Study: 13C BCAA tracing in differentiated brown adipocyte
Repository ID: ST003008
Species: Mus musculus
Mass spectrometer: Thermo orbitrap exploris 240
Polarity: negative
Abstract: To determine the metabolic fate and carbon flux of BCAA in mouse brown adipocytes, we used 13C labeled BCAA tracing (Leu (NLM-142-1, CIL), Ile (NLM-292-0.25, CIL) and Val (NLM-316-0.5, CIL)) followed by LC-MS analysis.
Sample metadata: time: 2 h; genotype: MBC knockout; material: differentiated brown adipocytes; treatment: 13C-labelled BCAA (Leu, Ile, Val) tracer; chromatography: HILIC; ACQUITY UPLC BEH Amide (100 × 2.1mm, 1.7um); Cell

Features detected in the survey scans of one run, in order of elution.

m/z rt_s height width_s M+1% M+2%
195.9059 397 8.5e4 26 - -
247.9900 397 7.9e4 3 - -
398.1777 397 7.5e4 5 - -
112.0153 397 7.1e4 9 - -
138.0422 397 6.4e4 15 - -
197.0429 397 6.1e4 11 - -
232.9247 398 8.0e4 11 - -
316.0610 398 7.1e4 3 - -
395.1780 398 7.0e4 5 - -
302.0731 399 2.3e5 6 7 -
246.0593 399 7.7e4 20 - -
131.0462 400 8.2e4 3 - -
115.0401 402 8.0e5 4 9 -
73.0569 402 4.6e5 4 6 -
161.0455 402 4.2e5 10 - -
102.0278 402 2.1e5 5 - -
71.0502 402 1.7e5 4 - -
248.9993 402 1.5e5 5 15 30
166.9961 402 1.4e5 4 9 25
148.0243 402 7.9e4 4 - -
331.0028 402 6.8e4 3 - -
103.0311 402 6.8e4 4 - -
155.0018 403 6.5e5 8 - -
228.0643 403 1.3e5 3 - -
143.0350 403 1.1e5 4 - -
335.0670 403 8.4e4 4 - -
272.8833 403 7.4e4 13 - -
166.0622 404 1.6e5 6 - -
203.0562 404 7.1e4 4 - -
164.0387 405 2.9e5 6 - -
262.9552 405 7.2e4 13 - -
246.0418 405 6.5e4 4 - -
145.0613 406 5.0e5 2 - -
201.0255 406 2.4e5 21 - -
169.0731 406 9.3e4 5 - -
115.0032 407 3.3e5 3 - -
241.0930 407 1.0e5 3 - -
308.0989 407 7.1e4 5 - -
146.0652 407 8.7e5 4 11 15
121.0885 407 3.8e5 6 - -
127.0513 407 2.7e5 4 10 22
331.0501 407 1.5e5 6 23 24
286.1022 407 1.5e5 5 17 21
335.0951 407 1.4e5 3 - -
161.0091 407 1.3e5 3 - -
413.0528 407 9.9e4 5 - -
302.0454 407 7.3e4 3 - -
189.0881 407 7.3e4 4 - -
473.0742 407 6.8e4 5 - -
371.0420 407 6.4e4 5 - -
191.0665 408 7.4e5 4 - -
215.1401 408 5.8e5 3 - -
315.1199 408 5.0e5 3 18 13
167.0438 408 3.8e5 5 10 18
249.0469 408 3.7e5 5 10 18
104.0353 408 3.6e5 2 - -
319.0272 408 3.4e5 4 - -
309.0682 408 3.1e5 5 14 20
395.1157 408 2.1e5 3 22 -
481.1641 408 1.4e5 3 - -
391.0707 408 1.3e5 5 16 -
289.0396 408 1.3e5 5 - -
128.0354 408 1.2e5 5 - -
417.0977 408 1.1e5 3 - -
477.1191 408 1.0e5 3 - -
397.1224 408 8.7e4 3 - -
116.0071 409 6.6e5 3 13 22
117.0104 409 2.8e5 3 - -
87.0087 409 2.2e5 36 6 -
155.0018 410 6.9e5 7 - -
272.0865 410 6.0e5 4 12 17
354.0892 410 6.9e4 3 - -
181.0479 410 6.7e4 19 - -
278.0006 411 6.2e5 4 - -
74.0247 411 3.8e5 5 - -
245.0755 411 1.9e5 4 - -
268.0416 411 1.4e5 4 - -
280.1039 411 1.4e5 5 - -
72.0091 411 1.3e5 5 - -
105.0104 411 1.1e5 12 15 -
290.0236 411 9.9e4 5 - -
208.0203 411 9.8e4 5 - -
350.0441 411 8.3e4 5 - -
320.0476 411 8.0e4 5 - -
144.0279 411 7.4e4 4 - -
284.0989 411 6.1e4 4 - -
372.0261 411 7.8e4 5 - -
155.0018 412 6.8e5 4 - -
117.0194 412 3.6e5 6 - -
131.0462 412 1.7e5 4 - -
197.0333 412 1.3e5 3 - -
182.9968 413 2.7e5 3 - -
145.0507 414 2.7e5 4 5 -
205.0094 414 9.8e4 5 16 -
139.0377 414 8.6e4 5 - -
245.0020 414 6.4e4 5 - -
295.0429 415 2.4e5 5 9 7
146.9935 415 1.1e5 3 - -
317.0248 415 7.2e4 4 - -
506.1364 415 6.8e4 6 - -
443.1405 415 6.5e4 4 - -
189.0129 416 2.9e5 8 - -
243.0623 416 8.6e4 3 - -
120.0294 416 9.3e4 5 17 -
118.0227 417 2.9e5 4 - -
143.9914 417 1.0e5 13 - -
172.9579 418 6.9e5 16 - -
119.0261 418 4.8e5 5 - -
131.0350 418 2.5e5 3 - -
112.9856 419 8.5e5 9 - -
324.0510 419 1.5e5 3 - -
336.0333 419 6.3e4 3 - -
242.0800 420 8.0e5 3 6 -
253.0095 420 4.4e5 3 - -
398.1193 420 3.8e5 3 13 -
188.0565 420 2.9e5 3 - -
573.2199 420 1.8e5 3 - -
480.1228 420 1.6e5 3 - -
400.0988 420 1.5e5 3 - -
338.0989 420 1.2e5 3 - -
171.0064 420 1.2e5 3 - -
302.1012 420 1.2e5 3 - -
420.1015 420 1.2e5 3 - -
319.0914 420 9.6e4 3 - -
317.0021 420 9.3e4 3 - -
292.0164 420 8.3e4 5 - -
504.0842 420 7.6e4 3 - -
274.9915 420 6.4e4 3 - -
239.0398 420 6.1e4 13 - -
193.0354 421 7.2e5 5 6 -
330.0767 421 3.4e5 3 - -
179.0381 421 1.4e5 12 - -
196.9943 421 1.3e5 32 - -
146.9660 421 8.3e5 3 - -
172.9579 421 7.7e5 3 - -
194.9059 421 5.2e5 14 - -
235.9536 421 3.5e5 16 - -
313.9311 421 1.1e5 3 - -
112.9856 422 7.8e5 3 - -
182.0221 423 2.0e5 6 - -
318.0766 424 7.1e5 3 - -
340.0579 424 2.7e5 2 - -
131.0261 424 2.2e5 4 - -
135.9806 424 2.0e5 8 - -
365.0315 424 1.7e5 5 - -
349.0746 424 1.6e5 3 - -
260.9804 424 1.3e5 5 - -
443.1405 424 1.2e5 3 - -
103.0401 424 9.5e4 10 - -
404.1043 424 9.2e4 10 - -
447.0349 424 7.7e4 3 - -
421.0016 424 6.6e4 2 - -
223.0200 425 9.0e5 5 - -
195.0510 425 8.8e5 4 7 -
145.0619 425 7.8e5 3 11 -
547.1685 425 7.7e5 3 - -
283.0297 425 7.6e5 4 - -
217.0030 425 6.7e5 13 - -
118.0510 425 6.1e5 3 - -
325.1255 425 5.6e5 3 - -
246.9812 425 5.2e5 5 - -
200.0330 425 4.5e5 4 - -
236.0776 425 3.6e5 3 - -
305.0232 425 3.5e5 5 - -
261.0593 425 3.5e5 3 - -
334.1260 425 2.9e5 3 - -
263.0125 425 2.9e5 6 - -
345.0151 425 2.5e5 5 - -
343.0618 425 2.4e5 3 - -
299.0064 425 2.4e5 4 - -
156.9908 425 2.2e5 38 - -
321.0804 425 2.1e5 4 - -
463.0929 425 2.1e5 3 - -
173.0932 425 2.1e5 3 - -
362.0854 425 2.0e5 3 - -
278.0259 425 1.6e5 3 - -
344.1016 425 1.5e5 3 - -
381.0088 425 1.5e5 5 - -
131.0462 425 1.4e5 4 - -
134.0472 425 1.2e5 33 - -
410.9871 425 1.2e5 5 - -
311.1098 425 1.2e5 3 - -
145.0143 425 1.2e5 9 - -
331.0446 425 1.1e5 7 - -
279.0895 425 1.1e5 3 - -
333.1306 425 9.4e4 4 - -
262.9552 425 9.4e4 7 - -
240.0363 425 9.3e4 4 - -
368.9764 425 8.1e4 4 - -
401.1299 425 7.2e4 3 - -
164.0387 425 6.8e4 5 - -
366.1085 426 8.6e5 3 14 61
87.0087 426 5.5e5 3 - -
133.0143 426 4.2e5 5 - -
203.0743 426 3.0e5 4 - -
266.0881 426 2.7e5 3 22 -
177.0404 426 2.6e5 4 - -
159.0298 426 2.5e5 3 - -
191.0197 426 2.2e5 7 - -
221.0667 426 2.1e5 18 - -
